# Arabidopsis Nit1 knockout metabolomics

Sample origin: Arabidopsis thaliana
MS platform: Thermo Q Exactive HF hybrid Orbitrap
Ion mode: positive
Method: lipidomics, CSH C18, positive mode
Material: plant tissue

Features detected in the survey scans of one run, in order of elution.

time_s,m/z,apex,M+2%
205,830.5104,1.0e6,25
205,846.5133,7.2e5,-
205,966.6306,6.7e5,-
205,851.4699,5.2e5,-
205,971.5856,4.9e5,-
205,312.3264,4.9e5,-
205,569.4576,4.5e5,-
206,772.5497,4.0e6,-
206,648.3899,1.5e6,-
206,815.5278,1.1e6,-
206,637.9701,5.6e5,-
206,434.8065,5.4e5,-
206,442.8047,9.1e5,-
206,730.4677,8.6e5,-
206,137.8536,4.2e6,-
206,459.3625,3.4e6,5
206,549.4108,2.9e6,-
206,796.5499,2.8e6,-
206,345.2583,2.8e6,-
206,137.8571,2.8e6,-
206,307.2424,2.6e6,-
206,788.5445,2.5e6,9
206,850.5960,2.4e6,14
206,784.5581,2.1e6,-
206,138.1044,1.8e6,-
206,822.5656,1.6e6,-
206,429.3161,1.5e6,-
206,175.1484,1.5e6,-
206,471.3626,1.2e6,-
206,138.1078,1.2e6,-
206,1119.8537,1.0e6,-
206,411.7865,9.3e5,-
206,587.4673,9.0e5,-
206,615.4567,7.6e5,-
206,333.2581,7.1e5,-
206,133.1013,6.7e5,-
206,285.2213,6.6e5,-
206,411.3052,6.5e5,-
206,141.0700,6.1e5,-
206,321.2580,5.6e5,-
206,128.0621,5.5e5,-
206,145.1013,5.3e5,-
206,219.1746,5.2e5,-
206,267.2109,5.1e5,-
206,605.4788,5.0e5,-
206,349.2532,4.9e5,-
206,135.1169,4.5e5,-
207,492.4046,2.5e6,-
207,167.0340,2.4e6,-
207,424.7942,1.9e6,-
207,875.6318,1.8e6,-
207,209.0811,1.4e6,-
207,261.1488,1.3e6,-
207,627.4782,1.3e6,-
207,435.3219,1.1e6,-
207,121.0286,1.1e6,-
207,191.0705,9.5e5,-
207,823.5189,6.6e5,-
207,803.5442,6.0e5,-
207,193.1590,5.5e5,-
207,591.4177,4.7e6,-
207,812.5450,2.8e6,-
207,593.4430,1.2e6,-
207,834.5273,8.6e5,-
207,464.3740,7.6e5,-
207,459.3223,5.9e5,-
207,607.4138,5.9e5,-
207,778.4925,5.3e5,-
207,1159.8470,4.6e5,-
207,969.5761,4.6e5,-
208,811.4978,4.4e6,-
208,770.5341,2.9e6,-
208,794.5327,1.1e6,-
208,953.5810,9.0e5,-
208,341.2846,6.4e5,-
208,406.7760,4.4e5,-
208,259.1909,1.4e6,-
208,571.4286,1.1e6,-
208,787.4975,9.2e5,-
208,724.4922,5.4e5,-
209,416.3739,4.3e6,-
209,458.4209,2.8e6,-
209,883.4624,8.4e5,-
209,241.1800,5.4e5,-
209,549.9184,4.8e5,-
209,824.5440,6.9e5,-
209,855.5033,3.1e6,-
209,782.5412,1.6e6,-
209,413.7838,8.3e5,-
209,826.5666,6.9e5,-
209,441.7969,5.0e5,-
210,796.5500,3.8e6,-
210,848.5815,3.1e6,-
210,861.4807,2.9e6,17
210,584.4223,1.6e6,-
210,613.4835,1.5e6,14
210,712.4929,1.1e6,-
210,877.4859,1.1e6,12
210,527.4036,9.4e5,-
210,468.4417,8.8e5,-
